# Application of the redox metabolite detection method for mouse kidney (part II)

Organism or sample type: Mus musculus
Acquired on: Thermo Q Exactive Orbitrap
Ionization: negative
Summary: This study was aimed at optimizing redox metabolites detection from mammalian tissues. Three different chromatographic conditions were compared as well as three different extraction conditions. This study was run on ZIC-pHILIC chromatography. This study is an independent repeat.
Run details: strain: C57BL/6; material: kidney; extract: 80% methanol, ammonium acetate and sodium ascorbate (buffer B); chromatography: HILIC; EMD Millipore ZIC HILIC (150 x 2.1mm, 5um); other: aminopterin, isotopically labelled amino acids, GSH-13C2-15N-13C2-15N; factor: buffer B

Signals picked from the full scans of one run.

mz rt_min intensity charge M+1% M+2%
452.279 2.13 2.2e6 - - -
171.139 2.14 1.1e7 1 11 -
244.155 2.14 1.3e6 1 13 -
202.091 2.14 1.2e6 1 9 -
435.252 2.14 1.1e6 - - -
556.327 2.16 3.4e7 1 28 5
409.236 2.16 4.2e6 1 25 -
542.346 2.16 1.5e6 1 26 6
200.129 2.16 1.3e6 - - -
259.112 2.16 8.7e5 1 9 -
165.041 2.16 7.3e5 - - -
143.108 2.19 4.4e6 1 9 -
94.981 2.21 8.1e6 - - -
198.114 2.21 7.8e5 1 13 -
186.114 2.29 1.8e6 1 9 -
187.007 2.29 7.5e5 - - -
398.102 2.30 1.4e6 1 21 -
153.019 2.31 1.9e6 1 8 -
129.092 2.31 1.6e6 1 8 -
215.020 2.33 1.8e6 1 10 -
228.015 2.33 7.8e5 1 14 -
257.176 2.38 1.0e6 1 16 -
216.124 2.38 3.5e6 1 12 -
145.077 2.38 9.7e5 - - -
251.086 2.41 2.3e6 1 13 5
228.124 2.41 1.2e6 1 15 -
142.070 2.41 8.3e5 - - -
172.098 2.43 2.4e7 1 8 -
221.037 2.43 2.2e6 1 11 29
242.140 2.43 1.4e6 1 10 -
206.082 2.43 1.3e6 - - -
255.160 2.43 7.1e5 1 16 -
414.097 2.45 4.1e7 1 19 30
428.112 2.45 7.0e6 1 22 29
254.698 2.45 5.0e6 3 27 -
344.036 2.45 1.1e6 2 23 -
204.067 2.46 9.4e6 1 13 -
412.117 2.46 6.1e6 1 22 24
115.076 2.46 4.7e6 1 6 -
170.082 2.46 3.8e6 1 6 -
309.101 2.46 1.5e6 1 11 -
201.040 2.46 1.5e6 - - -
214.109 2.46 1.3e6 - - -
399.086 2.46 1.3e6 1 15 36
193.035 2.46 1.2e6 1 8 -
171.103 2.46 1.2e6 1 22 -
229.156 2.46 1.1e6 1 13 -
240.051 2.46 1.1e6 1 7 -
392.102 2.46 9.5e5 2 37 -
202.109 2.46 9.3e5 - - -
236.093 2.46 7.3e5 1 17 -
283.049 2.48 1.4e6 1 13 36
276.165 2.48 9.6e5 1 7 -
172.991 2.53 4.6e6 1 6 5
222.026 2.55 3.0e6 - - -
185.009 2.68 1.3e6 1 7 -
256.046 2.68 7.5e5 - - -
143.108 2.70 3.6e6 1 9 -
192.067 2.70 2.1e6 1 10 -
101.024 2.73 1.5e6 1 4 -
131.071 2.73 8.6e5 - - -
158.082 2.75 2.8e6 1 8 -
236.048 2.75 1.8e6 1 13 -
91.022 2.80 8.2e5 - - -
430.109 2.85 1.5e6 1 23 -
188.986 2.87 3.8e6 1 6 4
297.098 2.87 1.7e6 - - -
428.112 2.89 4.6e6 - - -
205.035 2.90 1.4e6 1 11 -
246.992 2.90 8.9e5 1 9 -
429.116 2.92 9.3e5 - - -
156.067 2.92 7.9e5 - - -
178.051 2.97 1.1e7 1 10 -
398.102 2.97 8.6e6 1 21 31
157.014 3.00 3.5e7 1 7 1
100.986 3.00 9.9e5 - - -
188.093 3.05 1.1e6 1 9 -
121.030 3.07 2.3e6 1 8 -
319.140 3.07 1.8e6 - - -
117.056 3.12 2.5e6 - - -
174.041 3.14 1.1e6 - - -
215.020 3.22 5.9e6 1 9 -
203.050 3.22 9.9e5 1 8 -
152.983 3.22 9.8e5 1 6 -
187.025 3.24 9.5e6 1 7 1
121.041 3.24 5.5e6 1 7 -
176.039 3.24 1.0e6 1 8 -
146.028 3.27 3.2e6 1 4 5
144.067 3.29 6.2e6 1 6 -
404.193 3.34 2.0e6 - - -
134.047 3.37 1.1e6 - - -
183.066 3.39 8.1e5 1 11 -
151.051 3.39 7.1e5 1 7 -
89.024 3.44 1.1e6 - - -
117.019 3.44 8.3e5 - - -
100.986 3.46 1.2e6 - - -
203.020 3.46 1.1e6 1 8 -
425.103 3.46 9.7e5 1 24 -
142.051 3.51 9.4e5 1 7 -
89.024 3.54 1.3e6 - - -
117.019 3.54 1.2e6 - - -
161.009 3.54 1.1e6 - - -
152.983 3.61 9.7e5 - - -
143.108 3.64 1.0e6 - - -
185.009 3.66 1.1e8 1 8 1
94.981 3.66 9.2e6 - - -
124.988 3.66 1.2e6 - - -
111.020 3.71 8.6e5 - - -
103.004 3.79 1.4e6 - - -
212.002 3.81 2.7e6 1 9 -
75.009 3.89 9.7e6 - - -
175.025 3.91 3.0e6 1 7 -
132.013 3.91 1.8e6 1 9 -
103.040 4.01 3.5e6 - - -
188.093 4.01 2.0e6 - - -
111.020 4.03 1.2e7 1 5 -
94.981 4.03 9.4e6 - - -
75.009 4.06 2.2e7 1 3 -
103.004 4.06 1.1e7 1 3 -
89.024 4.06 1.0e6 - - -
189.034 4.08 1.8e7 1 6 4
132.013 4.08 1.0e7 - - -
135.971 4.08 8.0e5 - - -
75.009 4.11 2.3e7 1 2 1
155.046 4.11 3.5e6 1 10 2
87.009 4.11 1.1e6 - - -
134.047 4.13 9.7e6 1 6 -
71.014 4.13 1.3e6 - - -
266.089 4.16 8.4e5 - - -
132.013 4.18 1.2e7 1 4 5
215.104 4.21 9.6e5 1 10 7
130.051 4.21 9.6e5 - - -
72.993 4.21 8.3e5 - - -
89.024 4.23 1.9e6 1 4 -
94.981 4.25 9.2e6 - - -
218.103 4.28 6.7e6 1 10 -
71.014 4.28 2.2e6 1 3 -
221.030 4.30 7.1e5 - - -
117.019 4.33 9.7e5 - - -
94.981 4.35 9.8e6 - - -
166.018 4.35 7.8e5 - - -
129.019 4.43 7.4e5 - - -
166.018 4.50 2.1e6 - - -
111.020 4.55 1.7e6 - - -
145.051 4.60 4.0e6 - - -
166.018 4.60 2.7e6 1 5 -
261.055 4.60 1.0e6 - - -
181.051 4.65 7.3e5 1 9 -
143.108 4.70 8.8e5 - - -
135.971 4.70 8.7e5 - - -
204.034 4.73 3.8e6 1 8 -
414.097 4.73 2.2e6 - - -
112.052 4.73 1.4e6 - - -
448.103 4.80 2.4e6 1 15 2
178.018 4.80 8.9e5 1 6 -
76.970 4.82 7.5e5 - - -
89.024 4.85 6.4e6 - - -
103.040 4.87 1.1e7 1 4 -
279.039 4.87 9.5e5 1 9 -
408.142 4.87 8.6e5 1 26 -
111.020 4.90 3.5e7 1 5 -
164.072 4.90 1.0e7 1 10 -
306.058 4.90 6.8e6 - - -
243.062 4.90 4.2e6 1 11 1
265.044 4.92 2.2e6 1 11 -
487.132 4.92 1.9e6 - - -
174.099 4.92 1.1e6 - - -
135.971 4.92 9.6e5 - - -
89.024 4.95 8.7e7 - - -
76.970 4.97 7.6e5 - - -
443.108 5.00 1.5e6 - - -
89.021 5.02 9.4e5 - - -
444.090 5.05 3.3e6 - - -
89.024 5.10 2.7e8 - - -
201.023 5.10 8.4e5 - - -
379.101 5.10 7.8e5 1 16 1
199.038 5.12 4.6e6 - - -
89.022 5.14 2.3e6 - - -
221.012 5.14 7.9e5 - - -
135.031 5.19 2.1e7 - - -
200.020 5.22 1.0e7 - - -
156.030 5.22 2.0e6 - - -
360.072 5.22 1.0e6 - - -
89.024 5.24 3.6e8 1 3 1
187.042 5.24 1.8e7 1 7 -
186.046 5.24 4.9e6 - - -
135.031 5.27 2.2e7 - - -
157.013 5.27 2.3e6 - - -
293.052 5.27 1.3e6 1 11 -
91.040 5.27 1.0e6 - - -
89.022 5.32 1.8e6 - - -
136.035 5.32 1.1e6 - - -
686.146 5.34 1.1e6 - - -
143.108 5.34 9.7e5 - - -
89.028 5.37 1.4e6 1 12 -
194.046 5.42 2.1e6 - - -
89.024 5.44 1.5e8 - - -
342.567 5.46 2.2e6 - - -
103.015 5.49 7.7e5 - - -
128.035 5.54 3.1e6 - - -
129.019 5.54 7.1e5 - - -
130.087 5.56 1.7e7 1 7 -
152.002 5.56 2.3e6 - - -
193.072 5.59 4.8e7 1 8 1
253.093 5.59 4.7e6 - - -
161.046 5.59 1.1e6 1 8 -
172.958 5.59 8.3e5 - - -
101.024 5.59 7.6e5 - - -
137.105 5.61 7.3e5 - - -
354.141 5.64 8.8e5 1 18 4
116.035 5.69 1.3e6 - - -
160.062 5.76 3.0e6 - - -
155.010 5.76 7.2e5 - - -
89.025 5.78 8.2e6 - - -
128.035 5.81 3.3e7 1 6 -
119.035 5.81 2.1e6 1 5 -
396.117 5.81 8.1e5 1 23 3
289.056 5.88 1.2e6 1 13 -
116.072 5.88 2.4e6 - - -
535.154 5.88 1.2e6 1 27 6
129.019 5.88 1.1e6 - - -
178.041 5.91 7.4e5 2 18 -
135.031 5.93 2.8e7 1 6 -
320.063 5.93 1.9e6 - - -
302.052 5.93 1.0e6 1 13 -
267.073 5.95 3.0e7 1 11 8
357.090 5.96 5.2e6 1 11 2
201.113 5.98 9.1e5 - - -
173.009 5.98 7.3e5 - - -
384.153 6.00 1.0e6 - - -
129.019 6.01 1.3e6 - - -
144.030 6.01 9.4e5 - - -
94.981 6.03 9.1e6 - - -
165.032 6.03 3.0e6 - - -
116.072 6.10 7.1e6 1 5 1
178.072 6.10 6.6e6 - - -
187.072 6.13 2.7e6 1 8 -
177.034 6.15 3.5e6 1 5 5
148.044 6.15 3.2e6 1 7 5
144.030 6.15 1.4e6 1 5 -
127.004 6.15 1.1e6 - - -
254.698 6.15 1.1e6 - - -
220.029 6.15 9.6e5 - - -
203.083 6.20 3.8e6 1 13 -
159.030 6.23 7.9e5 - - -
187.025 6.25 3.6e7 1 8 1
124.991 6.25 4.2e6 - - -
154.999 6.25 3.0e6 1 7 -
169.014 6.25 1.3e6 1 8 -
100.986 6.25 1.2e6 - - -
146.046 6.25 9.8e5 1 7 -
186.017 6.25 8.3e5 - - -
375.057 6.28 7.6e5 1 13 -
379.052 6.30 1.5e6 - - -
119.035 6.30 7.2e5 - - -
89.024 6.35 2.6e6 - - -
189.040 6.35 1.0e6 1 8 -
337.045 6.37 1.9e6 1 11 -
254.015 6.39 1.1e6 1 8 3
75.009 6.45 1.3e6 - - -
136.040 6.47 8.0e5 1 7 -
377.050 6.49 1.8e6 - - -
185.022 6.50 1.5e7 1 4 -
155.046 6.50 8.3e5 1 7 -
143.108 6.57 7.8e5 - - -
94.981 6.60 8.1e6 - - -
75.009 6.60 2.0e6 1 3 -
129.019 6.62 3.1e6 1 6 -
163.061 6.70 4.9e6 1 8 -
191.020 6.70 4.6e6 1 7 2
259.130 6.76 1.2e6 - - -
243.062 6.77 1.9e6 - - -
100.986 6.77 1.0e6 - - -
173.008 6.82 7.2e5 - - -
151.026 6.84 2.6e7 1 6 -
89.024 6.84 1.3e6 - - -
94.981 6.87 8.3e6 - - -
305.029 6.89 8.8e5 1 8 2
152.996 6.92 1.1e7 - - -
143.108 6.94 8.5e5 - - -
171.103 6.97 7.1e5 1 12 -
116.072 7.02 5.1e6 - - -
168.078 7.04 8.2e5 1 10 -
129.019 7.07 9.9e5 - - -
172.958 7.09 8.3e5 - - -
105.019 7.12 9.1e6 - - -
282.084 7.19 1.6e6 - - -
100.986 7.19 1.1e6 - - -
391.572 7.22 3.8e6 2 32 -
105.019 7.24 1.7e7 - - -
114.056 7.24 7.0e5 - - -
94.981 7.27 8.1e6 - - -
784.155 7.27 3.9e6 1 33 8
219.032 7.29 2.5e6 1 7 -
105.019 7.31 1.9e7 1 3 1
392.150 7.31 1.4e6 1 16 4
304.981 7.31 1.3e6 - - -
208.993 7.31 1.3e6 - - -
114.056 7.41 1.7e6 1 6 -
100.986 7.44 9.8e5 - - -
129.019 7.44 7.2e5 - - -
180.067 7.51 3.9e6 1 11 -
151.061 7.51 1.2e6 - - -
283.069 7.51 7.6e5 1 12 -
100.986 7.54 1.0e6 - - -
208.935 7.71 8.8e5 - - -
226.996 7.74 1.3e6 1 8 36
256.059 7.76 1.5e6 - - -
272.054 7.76 7.2e5 - - -
94.981 7.76 7.0e6 - - -
173.009 7.79 3.3e6 1 7 -
335.050 7.79 1.2e6 - - -
215.033 7.79 9.3e5 1 6 35
167.021 7.81 1.4e7 1 5 1
163.025 7.83 1.2e6 - - -
303.058 7.85 2.9e6 1 12 1
135.023 7.86 9.2e5 - - -
94.981 7.88 6.9e6 - - -
96.970 7.88 5.8e6 - - -
222.098 7.91 3.9e6 1 10 -
101.024 7.91 2.7e6 - - -
136.033 7.93 1.1e7 - - -
403.556 7.93 9.6e5 - - -
146.082 7.96 2.0e6 - - -
198.072 7.96 9.0e5 - - -
254.698 7.96 7.5e5 - - -
117.019 7.96 7.1e5 - - -
196.075 7.98 2.6e6 - - -
135.024 7.98 1.9e6 - - -
296.135 7.98 1.6e6 1 15 1
73.029 7.98 7.1e5 - - -
96.970 8.01 7.1e6 - - -
98.967 8.01 3.0e6 - - -
75.009 8.01 1.8e6 - - -
135.035 8.01 1.6e6 - - -
89.024 8.01 1.3e6 - - -
271.067 8.03 4.3e6 - - -
383.115 8.05 1.2e6 1 21 6
135.030 8.05 3.0e8 1 5 1
279.053 8.05 5.4e7 1 9 2
278.057 8.05 1.3e7 - - -
173.093 8.05 1.1e6 - - -
192.988 8.05 1.1e6 - - -
117.019 8.08 7.9e5 - - -
313.023 8.10 1.9e6 1 8 5
245.043 8.15 4.9e6 1 7 -
293.049 8.15 3.3e6 - - -
239.004 8.17 7.9e5 - - -
285.536 8.20 9.6e5 2 25 -
572.081 8.23 2.7e6 1 20 -
145.014 8.23 1.9e6 1 6 -
94.981 8.25 7.1e6 - - -
325.095 8.25 2.3e6 1 11 -
157.037 8.25 1.2e6 1 3 -
217.048 8.35 1.5e6 1 8 36
100.986 8.35 9.3e5 - - -
181.072 8.38 5.8e6 1 7 1
113.024 8.50 1.9e6 - - -
139.985 8.52 3.5e6 - - -
239.115 8.52 3.3e6 1 10 -
101.024 8.55 1.6e6 - - -
71.014 8.57 2.5e6 - - -
113.024 8.60 3.6e6 - - -
94.981 8.62 7.1e6 - - -
308.099 8.62 1.1e6 - - -
89.024 8.65 6.3e6 - - -
189.088 8.65 1.2e6 - - -
195.051 8.67 5.4e7 1 6 2
215.033 8.70 1.2e7 1 7 35
686.103 8.70 7.8e5 1 23 5
298.114 8.72 5.2e6 1 11 -
118.051 8.72 5.0e6 1 5 -
383.100 8.72 3.2e6 1 14 3
101.024 8.72 2.8e6 1 5 -
119.035 8.72 1.6e6 - - -
382.104 8.72 9.3e5 - - -
242.052 8.72 7.4e5 - - -
85.030 8.72 7.1e5 - - -
179.056 8.75 6.5e6 1 7 -
113.024 8.75 4.9e6 - - -
323.079 8.75 2.4e6 1 11 -
359.120 8.75 1.5e6 1 15 3
664.119 8.77 6.0e6 1 26 6
367.106 8.77 2.2e7 1 13 3
165.041 8.77 2.7e6 - - -
331.555 8.77 2.4e6 2 24 -
547.168 8.77 2.1e6 1 24 6
283.030 8.77 1.3e6 1 2 4
245.012 8.77 8.6e5 - - -
129.019 8.77 8.5e5 - - -
334.126 8.79 2.9e6 1 13 -
154.062 8.79 2.1e7 1 6 -
94.981 8.79 7.7e6 - - -
89.024 8.79 7.3e6 1 4 -
366.109 8.79 5.3e6 - - -
71.014 8.79 4.7e6 - - -
88.040 8.79 3.8e6 - - -
161.046 8.79 2.4e6 - - -
143.035 8.79 1.7e6 1 9 -
163.073 8.79 1.3e6 - - -
